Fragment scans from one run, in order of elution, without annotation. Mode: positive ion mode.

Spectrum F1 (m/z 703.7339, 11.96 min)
99.087  28.4 | 115.080  20.5
117.098  20.5 | 158.968  31.4
186.128  19.0 | 226.954  100.0
345.211  17.7 | 351.736  20.1
381.242  18.3 | 432.284  18.2
460.302  21.1 | 461.294  21.0
467.309  19.0 | 475.304  21.5
505.332  20.5 | 540.361  30.4
563.363  18.3 | 569.379  20.6
583.395  18.0 | 667.448  23.1
699.967  21.3 | 701.810  20.6

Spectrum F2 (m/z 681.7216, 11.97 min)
226.951  28.5 | 374.232  33.3
424.278  28.9 | 447.296  30.4
467.303  27.8 | 504.329  28.7
519.328  32.1 | 525.349  41.8
548.356  30.1 | 584.377  47.8
606.404  26.7 | 644.944  32.3
665.971  26.5 | 666.207  41.4
666.468  43.7 | 667.207  27.2
667.446  28.0 | 678.208  83.9
678.455  100.0 | 678.707  34.4
678.955  38.2 | 679.453  52.0

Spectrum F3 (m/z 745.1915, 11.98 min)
117.095  3.8 | 186.127  2.4
389.253  2.4 | 409.270  4.3
409.770  3.8 | 438.291  5.2
447.293  3.9 | 467.313  5.5
496.333  5.7 | 496.835  2.6
505.337  2.8 | 525.355  4.0
554.379  3.5 | 621.418  3.3
679.459  2.9 | 725.500  28.5
725.834  27.9 | 726.169  16.2
726.504  9.7 | 726.837  3.1
737.507  3.7 | 745.182  100.0

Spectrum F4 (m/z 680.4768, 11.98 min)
117.096  23.2 | 359.223  21.3
446.284  28.3 | 446.784  18.5
475.308  22.7 | 504.331  22.6
613.402  18.2 | 635.914  20.5
644.938  18.4 | 665.953  20.6
666.209  20.8 | 666.943  19.5
676.960  54.6 | 677.216  97.0
677.413  80.0 | 677.462  96.8
677.712  65.7 | 677.959  71.7
678.204  100.0 | 678.407  40.2
678.455  50.6 | 678.704  32.9

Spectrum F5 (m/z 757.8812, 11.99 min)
117.095  51.2 | 175.137  55.8
186.129  39.1 | 380.250  58.0
409.272  58.3 | 431.284  44.2
433.277  55.0 | 438.290  64.4
447.294  82.8 | 460.301  55.2
460.805  46.5 | 467.312  100.0
489.323  82.2 | 496.333  63.8
518.349  55.8 | 518.847  50.4
554.370  40.3 | 563.382  48.6
621.418  57.4 | 679.460  60.6
723.489  53.9 | 737.503  60.3

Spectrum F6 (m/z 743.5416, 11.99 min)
117.095  17.8 | 389.254  17.8
409.271  40.4 | 409.769  18.6
438.296  24.0 | 467.311  27.0
496.336  21.8 | 505.333  18.9
525.350  15.9 | 583.396  16.6
621.425  16.4 | 679.470  15.5
725.499  78.7 | 725.836  96.6
726.171  32.3 | 726.503  17.6
737.505  19.8 | 740.174  46.3
740.508  100.0 | 740.744  16.8
740.844  50.1 | 741.178  30.6

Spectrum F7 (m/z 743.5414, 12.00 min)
313.202  24.8 | 409.268  48.9
438.289  24.5 | 447.295  38.0
467.312  46.7 | 467.806  27.3
496.332  35.8 | 496.834  36.6
505.334  29.3 | 525.351  27.0
554.374  24.6 | 621.416  29.7
679.454  28.1 | 725.497  83.5
725.839  69.3 | 726.162  23.6
737.507  32.7 | 740.178  64.1
740.243  30.4 | 740.506  100.0
740.845  62.0 | 741.180  28.4

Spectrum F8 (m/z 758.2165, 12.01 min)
99.086  57.4 | 117.095  63.0
175.136  61.5 | 373.243  57.4
389.254  58.5 | 402.259  73.9
409.270  78.0 | 431.282  92.9
433.281  73.0 | 438.287  57.2
447.294  77.3 | 460.301  78.0
489.323  100.0 | 496.334  78.6
518.347  60.4 | 518.848  54.6
525.355  67.7 | 607.400  52.1
665.448  63.4 | 679.459  59.5
737.494  93.3 | 756.493  56.5

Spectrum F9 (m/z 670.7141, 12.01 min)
157.128  12.8 | 226.958  25.9
410.254  14.6 | 424.277  14.9
446.290  12.2 | 447.298  13.2
468.301  19.0 | 475.312  32.2
504.333  20.9 | 533.345  13.4
569.389  23.1 | 598.401  14.4
621.402  13.3 | 655.939  27.2
656.193  41.2 | 656.440  33.9
666.959  23.3 | 667.201  100.0
667.450  87.2 | 667.696  45.3
667.952  42.5 | 668.455  23.5

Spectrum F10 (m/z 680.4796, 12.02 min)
117.095  18.9 | 388.250  29.1
395.249  19.7 | 417.274  21.5
432.276  20.0 | 453.294  18.7
468.305  22.7 | 482.316  23.7
526.336  20.0 | 548.363  21.5
665.955  22.7 | 666.461  18.9
676.960  50.8 | 677.215  100.0
677.410  58.8 | 677.464  97.4
677.714  69.9 | 677.949  53.7
678.207  32.0 | 678.404  34.7
678.453  49.2 | 678.708  20.3

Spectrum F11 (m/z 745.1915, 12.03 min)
117.095  3.2 | 175.138  2.7
380.251  3.4 | 389.253  3.2
409.270  4.5 | 438.290  5.5
447.295  3.7 | 467.311  5.1
467.812  3.1 | 496.332  5.6
496.834  3.1 | 505.335  4.1
525.355  4.8 | 554.371  3.3
563.376  2.6 | 621.417  3.2
679.460  4.4 | 725.496  5.6
725.835  7.2 | 726.168  5.4
737.502  4.2 | 745.181  100.0

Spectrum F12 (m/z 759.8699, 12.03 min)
157.127  52.0 | 175.139  56.2
186.129  58.7 | 233.180  51.8
373.240  55.8 | 380.245  51.0
389.252  51.5 | 402.261  79.4
409.268  83.1 | 431.284  84.8
438.290  53.5 | 447.292  61.8
460.304  65.2 | 467.312  100.0
467.816  60.2 | 489.324  73.7
496.331  78.9 | 505.338  54.9
525.352  57.9 | 547.365  62.8
554.372  51.0 | 737.504  52.9

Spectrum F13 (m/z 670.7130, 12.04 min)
226.956  18.9 | 417.270  26.5
439.277  21.7 | 468.301  31.4
468.799  17.8 | 475.310  22.9
475.813  22.6 | 482.315  23.4
497.316  18.6 | 504.329  20.5
533.349  31.8 | 570.376  21.8
598.396  19.2 | 620.414  19.6
621.409  20.3 | 642.934  19.1
656.203  33.1 | 666.943  21.3
667.204  99.7 | 667.448  100.0
667.695  39.9 | 667.953  29.3

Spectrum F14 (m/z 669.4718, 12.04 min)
158.968  7.2 | 226.955  19.3
475.310  5.6 | 496.331  5.0
504.329  5.1 | 540.356  5.0
540.863  7.4 | 555.364  5.5
591.397  6.3 | 633.931  5.2
634.176  7.8 | 656.195  7.0
665.956  54.2 | 666.205  100.0
666.460  89.0 | 666.706  47.7
666.955  44.2 | 667.196  32.2
667.451  24.2 | 667.692  10.4
667.791  8.6 | 667.937  5.1

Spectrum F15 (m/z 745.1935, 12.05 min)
175.137  2.5 | 380.248  3.7
389.254  3.1 | 409.268  4.5
409.772  3.2 | 438.290  5.9
447.296  4.1 | 467.312  6.4
467.812  2.9 | 496.332  6.4
496.831  2.3 | 505.336  2.4
525.354  4.1 | 525.854  3.0
554.371  3.1 | 563.378  3.0
621.419  3.6 | 679.461  3.6
725.500  3.8 | 725.834  2.5
737.505  3.9 | 745.182  100.0

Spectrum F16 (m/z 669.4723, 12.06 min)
158.969  5.6 | 226.954  11.7
388.248  6.4 | 395.250  5.8
417.266  4.6 | 424.274  5.1
446.290  6.6 | 504.332  5.5
511.336  4.8 | 555.367  5.4
606.400  4.6 | 665.958  46.7
666.210  91.6 | 666.461  100.0
666.711  47.6 | 666.779  5.3
666.956  32.4 | 667.106  5.4
667.203  29.0 | 667.456  22.7
667.704  11.5 | 667.785  6.2

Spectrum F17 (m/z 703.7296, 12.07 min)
117.095  5.5 | 158.969  5.5
175.136  5.5 | 226.955  21.7
409.271  6.0 | 438.288  6.1
438.794  6.0 | 460.299  6.2
467.310  7.8 | 496.332  7.1
547.362  5.1 | 554.371  5.9
576.889  4.9 | 583.396  7.6
612.409  5.2 | 658.423  5.1
659.686  5.6 | 659.936  7.0
670.453  7.1 | 670.694  7.0
670.952  6.8 | 703.723  100.0

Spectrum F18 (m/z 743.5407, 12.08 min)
117.096  54.5 | 175.138  43.3
380.250  54.9 | 389.256  68.8
409.271  83.4 | 409.768  44.1
438.290  100.0 | 438.792  46.1
447.295  70.4 | 467.312  87.4
467.816  50.3 | 496.334  87.5
505.338  58.6 | 525.356  72.4
554.375  66.4 | 563.378  46.2
583.394  59.2 | 621.422  69.3
679.464  67.4 | 737.505  79.4
740.246  58.5 | 740.505  67.8

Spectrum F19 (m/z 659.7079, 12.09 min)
186.128  16.1 | 216.930  18.9
226.954  17.7 | 409.267  19.6
435.290  15.4 | 438.293  25.3
439.282  18.3 | 447.295  20.3
467.310  30.4 | 475.312  16.7
482.310  21.0 | 525.354  17.3
562.376  15.4 | 621.421  16.6
644.936  27.6 | 645.182  19.4
645.438  21.6 | 655.941  22.2
656.187  86.6 | 656.439  80.2
656.693  100.0 | 656.944  23.7

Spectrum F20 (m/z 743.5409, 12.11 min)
117.096  49.8 | 157.108  34.4
175.137  37.3 | 380.248  50.3
389.255  47.6 | 409.270  70.0
438.291  75.2 | 438.793  39.5
447.294  55.1 | 467.312  100.0
467.812  46.4 | 496.330  66.5
496.833  48.4 | 505.335  49.0
525.350  57.8 | 554.373  57.9
563.379  57.3 | 621.418  51.9
679.460  63.7 | 737.503  76.9
740.248  69.6 | 740.497  60.6

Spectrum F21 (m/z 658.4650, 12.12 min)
117.096  25.2 | 216.924  28.1
226.957  42.9 | 371.240  27.1
380.243  25.4 | 409.275  27.2
424.275  28.6 | 447.294  35.5
467.815  27.6 | 482.317  35.1
496.340  23.6 | 504.326  29.9
511.341  30.3 | 540.362  28.9
554.378  30.3 | 645.191  22.7
655.687  26.9 | 655.938  70.0
656.191  100.0 | 656.440  97.0
656.694  46.0 | 656.943  24.3

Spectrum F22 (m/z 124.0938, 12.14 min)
83.066  26.9 | 106.071  14.4
107.066  13.7 | 107.077  16.0
120.087  5.2 | 121.092  9.4
122.100  28.1 | 124.092  100.0

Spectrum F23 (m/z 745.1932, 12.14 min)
117.096  45.9 | 380.250  51.7
389.252  52.0 | 409.270  89.6
438.292  89.7 | 438.792  40.5
447.295  66.8 | 467.310  100.0
467.813  43.1 | 496.331  85.8
496.834  34.4 | 505.336  60.7
525.354  79.2 | 525.854  38.2
554.373  51.5 | 554.873  35.2
563.378  56.2 | 583.395  42.8
621.418  44.1 | 679.459  61.8
737.505  71.2 | 738.506  36.1

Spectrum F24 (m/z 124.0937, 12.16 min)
79.060  7.6 | 83.066  41.7
84.061  3.2 | 105.052  3.3
106.071  9.6 | 107.067  13.0
108.074  4.4 | 120.085  3.7
121.092  13.9 | 122.101  34.6
124.091  100.0

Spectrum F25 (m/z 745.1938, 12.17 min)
117.096  35.7 | 186.129  39.8
380.251  57.9 | 389.255  55.9
409.272  67.0 | 409.772  40.8
438.290  85.5 | 438.792  50.6
447.296  64.1 | 467.309  100.0
467.816  52.9 | 496.334  81.6
496.834  53.9 | 505.338  46.8
525.353  65.8 | 525.855  40.7
554.376  56.9 | 563.377  43.0
583.394  34.9 | 621.422  53.6
679.460  64.2 | 737.503  69.9

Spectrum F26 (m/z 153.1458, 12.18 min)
92.062  5.5 | 93.051  4.8
95.066  7.1 | 96.087  10.0
108.068  3.9 | 108.085  5.1
109.077  4.6 | 111.098  7.5
123.092  4.4 | 124.090  6.8
125.113  7.7 | 135.097  4.3
136.106  7.3 | 137.101  4.3
153.143  100.0

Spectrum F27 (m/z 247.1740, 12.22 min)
83.064  2.3 | 107.066  10.4
124.092  100.0 | 125.096  5.6
148.092  16.4 | 165.117  10.1
189.119  3.1

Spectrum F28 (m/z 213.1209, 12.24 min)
131.067  4.5 | 146.087  3.8
171.086  3.2 | 172.091  8.2
173.100  12.6 | 213.117  100.0

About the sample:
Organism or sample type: Mus musculus
Mass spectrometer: impact
Sample: infection phase: post; health: healthy; material: feces; time: day 21 post-infection; latitude and longitude as deposited: 32.84 N, 117.26 W; extract: 50% methanol; method: LC-MS C18 positive ESI, maXis Impact; treatment: uninfected control
Accession: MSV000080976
